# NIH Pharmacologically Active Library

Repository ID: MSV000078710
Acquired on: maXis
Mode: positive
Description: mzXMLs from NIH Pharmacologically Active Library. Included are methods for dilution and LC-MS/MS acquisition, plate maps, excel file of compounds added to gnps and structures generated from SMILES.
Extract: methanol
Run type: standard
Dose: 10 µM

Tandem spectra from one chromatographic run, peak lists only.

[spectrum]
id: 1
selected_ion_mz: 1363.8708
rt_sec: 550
    m/z (Th)        Abund
-------------------------
     701.409          999
     702.414          362
     663.457          200
     703.408          174
     607.392           84
     226.954           62
     704.408           58
     551.318           44
     685.418           44
     701.299           42
     425.087           38
     325.928           37
     695.896           37
     708.521           36
     209.940           34
     783.115           34
     152.109           33
     335.198           33
     500.709           32
     527.777           32
     665.634           32
     706.442           32
     424.951           31
     240.900           30
     348.813           30
     664.325           30

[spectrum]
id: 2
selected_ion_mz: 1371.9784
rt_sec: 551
    m/z (Th)        Abund
-------------------------
     663.449          999
     664.454          676
     607.389          432
     551.322          423
     495.267          339
     608.382          310
     709.508          189
     552.332          176
     708.509          174
     665.450          159
     496.275          144
     610.393          120
     439.189          103
     440.209           95
     685.443           92
     704.414           89
     710.498           87
     553.336           78
     554.349           75
     377.244           73
     507.241           68
     667.463           66
     309.311           65
     335.228           65
     607.652           65
     642.707           63
     666.478           63
     132.989           61
     683.940           61
     381.217           58
     439.220           58
     494.206           58
     664.524           58
     421.246           56
     629.496           56
     664.581           56

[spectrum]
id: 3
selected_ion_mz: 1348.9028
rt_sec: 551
    m/z (Th)        Abund
-------------------------
     685.437          999
     686.440          493
     687.442          100

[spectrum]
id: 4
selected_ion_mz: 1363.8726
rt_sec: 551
    m/z (Th)        Abund
-------------------------
     701.407          999
     702.410          407
     703.406          236
     685.432           95
     704.419           91
     607.372           78
     663.455           65
     226.959           61
     551.328           60
     700.809           46
     700.234           44
     699.214           43
     537.889           43
     664.410           43
     482.179           41
     488.251           41
     705.417           40
     694.003           37
     704.501           37
     439.858           37
     702.544           37
     699.469           36
     366.014           35
     701.160           35
     704.608           35
     686.438           34
     537.834           33
    1363.874           33
     306.849           32
     687.438           32
     616.303           32
     645.364           32
     701.196           32
     705.602           32
     708.501           32
     300.985           31

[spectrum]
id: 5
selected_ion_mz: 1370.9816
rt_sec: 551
    m/z (Th)        Abund
-------------------------
     663.455          999
     664.458          906
     607.387          467
     551.325          351
     708.508          291
     608.393          259
     495.262          238
     496.269          230
     709.515          192
     609.392          181
     552.332          172
     702.418          157
     665.460          146
     666.474          140
     685.426          137
     553.343          101
     686.436           99
     356.681           98
     703.410           95
     707.220           93
     390.663           81
     708.380           79
     495.322           76
     226.953           72
     462.088           72
     665.044           72
     326.338           70
     439.128           70
     459.094           70
     610.103           70
      89.863           69
     606.990           69
     659.487           67
     450.926           66
     553.390           66
     559.534           66

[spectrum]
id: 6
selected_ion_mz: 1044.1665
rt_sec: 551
    m/z (Th)        Abund
-------------------------
     692.419          999
     691.413          947
     647.419          925
     691.913          708
     648.435          478
     693.919          452
     591.363          426
     693.427          413
     712.937          391
     692.911          365
     686.433          348
     721.374          334
     115.995          326
     693.392          321
     722.388          321
     694.382          295
     685.452          243
     609.266          239
     495.266          235
     625.284          235
     377.322          230
     666.316          230
     578.065          226
     720.382          226
     383.304          217
     537.382          217
     266.078          213
     693.411          213
     700.909          213
     374.074          209
     664.326          209
     709.938          209
     380.184          204
     383.276          200
     700.410          200
     723.385          200

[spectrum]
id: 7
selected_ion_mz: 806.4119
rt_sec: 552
    m/z (Th)        Abund
-------------------------
     664.317          999
     665.323          833
     592.217          480
     666.305          477
     765.369          444
     650.280          323
     667.307          268
     685.425          255
     632.231          245
     651.293          245
     667.348          232
     696.294          232
     719.343          229
     593.232          225
     668.317          225
     608.246          215
     609.254          215
     768.368          215
     552.196          202
     646.310          202
     146.119          199
     495.292          196
     100.113          189
     142.094          189
     649.287          183
     554.196          176
     722.408          176
     137.113          173
     140.124          173
     357.403          173
     610.254          173
     522.933          170
     594.220          170
     611.249          166
     475.303          163
     662.931          163

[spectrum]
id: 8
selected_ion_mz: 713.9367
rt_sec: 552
    m/z (Th)        Abund
-------------------------
     647.422          999
     648.417          421
     687.464          414
     395.141          350
     291.969          342
     417.505          342
     147.114          328
     381.932          328
     608.227          328
     610.378          321
     633.913          321
     710.484          314
     265.971          307
     552.346          300
     674.950          300
     691.394          300
     649.441          293
     260.896          285
     422.105          285
     511.158          285
     535.303          285
     320.001          278
     479.251          278
     551.751          278
     592.204          278
     610.216          278
     496.288          271
     608.401          271
     609.384          271
     635.282          271
     238.903          264
     674.433          264
     685.451          264
     706.326          264
     497.135          257
     608.271          257

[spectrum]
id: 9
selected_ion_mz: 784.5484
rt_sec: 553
    m/z (Th)        Abund
-------------------------
     122.097          999
     123.098          262
     685.434          212
     551.313          127
     495.267          109
     121.855           78
     106.072           74
     242.730           74
      96.127           69
     113.046           69
     118.026           68
      78.928           67
     124.087           64
     193.141           64
     439.207           64
     441.275           64
     436.863           62
     108.080           59
     607.379           59
     663.803           59
     111.994           58
     117.885           58
     578.401           58
     118.087           57
     440.205           57
     567.273           57
     747.382           57
     646.903           55
     553.324           54
     119.124           52
     496.268           52
     781.647           52
     327.090           51
     686.435           51
     552.331           50
     781.509           50

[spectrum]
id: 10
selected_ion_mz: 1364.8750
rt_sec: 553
    m/z (Th)        Abund
-------------------------
     701.408          999
     702.412          608
     703.413          203
     663.450          170
     704.412           82
     551.324           75
     664.469           72
     701.268           58
     607.397           55
     708.520           55
     608.385           54
     495.274           45
     552.325           44
     701.890           42
     705.425           42
     663.321           39
     709.514           38
     685.435           37
     439.179           35
     703.315           35
     692.311           33
     705.473           33
     996.005           32
     359.035           31
     495.176           31

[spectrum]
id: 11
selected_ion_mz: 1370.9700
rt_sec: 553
    m/z (Th)        Abund
-------------------------
     663.451          999
     664.457          414
     607.387          391
     551.331          384
     608.395          276
     702.416          206
     703.426          162
     708.512          161
     704.414          139
     552.333          123
     665.460           99
     609.388           97
     495.275           94
     709.485           92
     701.409           84
     685.432           81
     665.466           73
     710.505           73
     442.874           67
     474.042           65
     607.490           65
     486.758           63
     626.569           63
     687.501           63
     703.385           63
     756.518           63
     649.883           62
     496.276           61
     657.608           58
     430.079           54
     488.920           54
     500.073           54
     607.173           54
     376.302           53
     497.255           53
     295.155           51

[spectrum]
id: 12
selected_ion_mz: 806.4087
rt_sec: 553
    m/z (Th)        Abund
-------------------------
     666.316          999
     648.281          707
     664.321          694
     665.318          563
     650.317          432
     592.210          401
     649.289          397
     554.202          388
     552.189          375
     668.315          336
     593.219          327
     594.219          310
     765.375          305
     662.450          301
     609.260          257
     703.333          240
     142.097          236
     346.790          236
     667.326          236
     144.088          227
     704.387          218
     420.161          214
     685.423          214
     670.950          205
     780.357          205
     147.092          201
     148.074          201
     720.371          201
     117.093          192
     255.772          192
     420.113          192
     479.234          192
     494.915          192
     551.369          192
     693.443          192
     407.734          188

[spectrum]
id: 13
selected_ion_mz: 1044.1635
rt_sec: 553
    m/z (Th)        Abund
-------------------------
     691.919          999
     691.413          912
     692.409          704
     647.431          573
     648.412          540
     591.367          491
     383.276          355
     535.304          328
     649.290          328
     649.422          328
     700.467          311
     705.346          284
     709.371          284
     476.159          279
     479.300          268
     647.372          268
     696.743          268
     699.462          268
     320.176          262
     384.305          251
     385.266          251
     690.903          251
     909.505          251
     692.012          246
     693.418          246
     150.091          240
     336.034          240
     387.233          240
     608.399          240
     643.405          235
     679.411          235
     692.901          235
     722.402          235
     379.221          229
     592.220          229
     686.409          229

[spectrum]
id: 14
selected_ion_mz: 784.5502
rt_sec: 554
    m/z (Th)        Abund
-------------------------
     122.097          999
     123.098          384
     124.092          154
     107.073          148
     607.390          133
     608.390          122
     495.289          114
      97.994          111
     685.435          103
     513.239          101
     782.198           94
     106.067           92
     107.093           92
     691.415           92
     495.253           90
     561.439           90
     125.086           88
     347.769           88
      80.112           86
     456.293           84
     118.123           81
     127.074           81
     551.369           81
      93.059           79
     310.854           79
     441.220           79
     365.128           77
     384.165           75
     520.038           71
     578.343           71
     687.397           69
     120.121           67
     439.195           66
     551.317           66
     192.113           64
     759.663           64

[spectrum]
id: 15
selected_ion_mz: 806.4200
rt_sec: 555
    m/z (Th)        Abund
-------------------------
     664.316          999
     666.314          455
     667.316          370
     608.254          355
     609.258          347
     766.394          340
     593.227          320
     592.230          289
     592.223          262
     364.091          231
     145.072          212
     146.117          204
     147.093          204
     648.311          204
     705.353          201
     765.377          197
     684.322          193
     145.168          162
     459.116          162
     651.282          162
     479.783          158
     496.257          158
     592.375          158
     747.414          154
     498.103          150
     553.183          150
     665.306          150
     185.192          147
     608.065          147
     698.293          147
     158.967          143
     489.836          143
     608.345          143
     476.159          139
     584.188          139
     679.337          139

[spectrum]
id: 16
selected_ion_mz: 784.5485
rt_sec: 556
    m/z (Th)        Abund
-------------------------
     122.097          999
     124.090          331
     685.445          190
     495.258          182
     607.376          168
     686.430          168
     736.440          160
     125.084          147
     577.352          144
     363.820          141
     118.125          138
     611.091          138
     747.410          138
     107.070          136
     496.241          133
     345.856          125
     687.443          125
     439.206          122
     757.901          122
     123.062          119
     127.070          117
     319.994          117
     382.956          117
     687.223          117
     781.512          117
     674.164          109
     256.966          106
     513.247          106
     384.144          103
     383.154          100
     686.300           98
     747.494           98
     101.111           95
     123.101           95
     310.124           95
     481.663           95

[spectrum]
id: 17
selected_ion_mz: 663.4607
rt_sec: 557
    m/z (Th)        Abund
-------------------------
     495.265          999
     439.203          752
     383.140          650
     327.077          350
     551.328          346
     496.267          228
     440.204          191
     384.144          139
     552.328          122
     251.046          106
     607.385           94
     307.109           88
     328.082           85
     441.208           76
     497.271           57
     385.148           51
     553.330           50
     147.118           49
     608.382           49
     363.174           30

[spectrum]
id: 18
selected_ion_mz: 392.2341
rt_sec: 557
    m/z (Th)        Abund
-------------------------
     147.120          999
     305.045          985
     287.033          836
     251.017          758
     269.023          701
     118.918          631
     252.015          623
     293.056          567
     323.053          539
     329.080          517
     133.104          468
     343.104          446
     124.049          439
     149.031          439
     274.282          439
     287.084          418
     168.982          397
     255.049          397
     148.122          390
     230.973          376
     115.054          361
     117.069          361
     194.950          361
     184.113          340
     102.926          333
     270.029          333
     307.066          333
     309.063          333
     148.910          326
     222.936          326
     296.040          326
     334.226          319
     188.943          312
     390.227          312
     295.140          305
     311.080          305

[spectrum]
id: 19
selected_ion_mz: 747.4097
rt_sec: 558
    m/z (Th)        Abund
-------------------------
     685.438          999
     686.424          513
     250.943          504
     686.467          504
     350.908          478
     366.418          460
     687.446          426
     214.909          417
     640.076          400
     567.311          391
     601.374          391
     646.618          391
     549.267          382
     567.282          382
      44.909          374
     144.928          374
     514.745          374
     232.930          365
     200.935          356
     201.969          356
     370.249          356
     457.172          356
     669.151          356
     548.236          347
     188.948          339
     298.962          339
     682.291          339
     270.875          330
     494.887          330
     710.377          330
     362.880          313
     403.748          313
     644.717          313
     245.959          295
     592.708          295
     683.961          295

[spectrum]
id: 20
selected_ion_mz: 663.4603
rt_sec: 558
    m/z (Th)        Abund
-------------------------
     495.264          999
     439.202          750
     383.141          510
     551.327          413
     496.268          379
     327.075          337
     440.206          207
     384.141          192
     552.328          181
     607.395          131
     251.048          110
     214.918          109
     497.259           77
     328.081           73
     441.210           66
     307.108           57
     608.405           57
     575.281           55
     362.886           55
     553.339           51
     489.734           49
     250.941           49
     308.107           47
     252.052           45
     608.398           44
     147.122           42
     454.335           40
     497.290           40
     430.376           39
     496.352           38
     232.931           38
     437.815           38
     482.874           38
     233.073           36
     414.242           35
     143.096           34

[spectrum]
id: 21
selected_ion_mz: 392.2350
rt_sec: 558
    m/z (Th)        Abund
-------------------------
     147.117          999
     305.047          619
     251.013          453
     194.952          380
     287.034          314
     311.060          308
     161.133          269
     323.050          263
     105.069          245
     269.027          232
     102.926          208
     270.021          199
     117.074          172
     316.855          163
     243.916          157
     294.070          154
     299.819          148
     149.025          145
     230.962          142
     184.116          139
     231.071          136
     344.101          136
     361.107          136
     291.035          133
     339.281          133
     240.904          130
     119.086          127
     148.123          127
     212.963          127
     293.060          127

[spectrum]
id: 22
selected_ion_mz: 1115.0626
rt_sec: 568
    m/z (Th)        Abund
-------------------------
     194.034          999
     196.032          683
     202.011          185
     900.254          143
     401.186          136
      66.940          115
     112.085          110
     167.045          108
     162.964          105
     195.040          103
     195.998          103
     101.952          101
     178.023          101
     226.963          101
     120.012           96
     169.969           96
     160.948           91
     176.026           89
     493.490           89
     901.784           89
     206.034           82
    1105.945           82
     699.056           80
     197.033           77
     549.743           75
     583.769           70
    1049.472           70
     190.006           68
     906.583           68
    1073.985           63
     121.936           61
     923.023           59
     192.009           54
     556.338           51
    1111.505           51
     159.864           49

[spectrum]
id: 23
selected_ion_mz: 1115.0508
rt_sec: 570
    m/z (Th)        Abund
-------------------------
     194.036          999
     196.033          464
     192.024          237
     192.994          156
     116.049          150
     195.038          136
     197.033          134
     158.957          120
     761.430          117
     204.992          112
     216.142          112
     834.930          112
      97.998          109
     156.104          104
     135.155          101
     196.095           93
     352.738           93
     225.045           90
     176.024           82
     739.859           82
     204.042           79
     980.606           79
     992.345           76
     552.093           74
     104.878           68
     686.692           68
     729.587           65
     870.009           65
    1001.961           65
     174.012           49
     790.026           49
     197.790           44
     507.685           33

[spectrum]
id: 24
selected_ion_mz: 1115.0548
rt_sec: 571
    m/z (Th)        Abund
-------------------------
     194.034          999
     196.036          362
     195.036          207
     687.281          176
     706.379          140
     170.146          129
     101.045          127
     903.009          124
     591.682          116
     194.130          109
     149.010          104
     168.985          104
     193.083          104
     202.018          104
     854.266          104
     177.004          101
     176.008           98
    1026.107           98
     164.207           96
     389.751           93
     867.656           93
     881.553           93
     922.055           93
     922.968           93
     197.035           91
     206.017           91
     925.491           91
     336.187           83
     122.101           72
     208.883           72
     525.777           72
     954.438           72
     523.866           67
     946.296           67
     937.653           65
     165.016           62

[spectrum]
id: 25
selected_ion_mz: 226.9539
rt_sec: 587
    m/z (Th)        Abund
-------------------------
      97.972          999
     128.951          917
     145.926          690
     148.935          494
     174.985          484
     117.937          474
     114.853          463
     100.935          453
     138.967          453
      87.068          412
     219.214          402
     198.917          391
     100.919          381
     120.949          381
     149.950          350
     163.936          350
     170.907          350
     184.964          350
     128.933          340
     185.924          319
     158.987          288
     205.911          268
     167.918          258
     139.959          247
     208.972          175
     204.258          124
     200.144           51

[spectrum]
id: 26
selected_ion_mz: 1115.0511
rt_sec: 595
    m/z (Th)        Abund
-------------------------
     194.035          999
     163.023          145
     165.016          145
     196.044          145
     581.712          142
     176.000          139
     198.037          130
     107.958          124
     141.054          124
     871.583          121
     195.037          118
     388.773          118
     545.216          118
    1054.015          112
     936.873          109
     148.974          106
     922.004          106
     480.712          103
     194.110          100
     199.055           95
     984.636           92
     999.839           89
     537.382           86
     915.456           86
     961.874           86
     613.722           80
     625.707           68
     743.626           59
    1011.895           53
     462.568           47
     789.965           35

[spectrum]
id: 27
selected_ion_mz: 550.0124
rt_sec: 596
    m/z (Th)        Abund
-------------------------
     115.962          999
     341.944          519
     117.962          480
     441.517          480
     323.217          470
      71.046          450
     242.847          441
     114.986          421
     133.968          421
     313.967          421
     137.969          392
     377.975          392
     113.970          362
     294.932          362
     314.899          362
     367.936          362
     432.944          362
     543.972          362
     449.798          353
      90.919          343
     321.038          343
     356.802          333
     418.775          333
     134.961          313
     385.789          313
     515.292          304
     420.748          294
     115.005          284
     270.885          284
     415.807          274
     490.792          274
     427.816          264
     510.357          255
     188.968          245
     465.775          215
     419.798          186

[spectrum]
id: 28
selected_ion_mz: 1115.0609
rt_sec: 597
    m/z (Th)        Abund
-------------------------
     194.036          999
     192.017          394
     196.034          307
     457.275          229
    1003.896          229
     193.966          225
      83.871          173
     199.091          173
     921.167          173
     937.183          173
     677.704          169
     784.609          164
     194.085          160
     922.019          151
     176.029          138
     436.904          138
     858.238          138
     678.000          134
     150.975          130
    1030.684          130
    1092.943          130
     633.793          125
     558.744          112
     793.734          112
     884.913           91
     909.846           82
     864.131           69
     194.235           39
    1086.629           35

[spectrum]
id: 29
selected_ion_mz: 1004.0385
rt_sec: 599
    m/z (Th)        Abund
-------------------------
     944.010          999
     160.981          619
     236.167          529
     936.964          450
     812.340          430
     727.422          390
     601.609          370
     701.616          340
     706.892          330
     922.044          300
     554.809          290
     718.491          290
     945.004          280
     949.783          280
     703.541          260
     665.655          240
     774.551          230
     858.652          210
     881.961          210
     778.839          180
     946.511          170
     875.925          160
     524.145          150
     876.414          140
     556.193          120
     945.678           90
     715.618           50
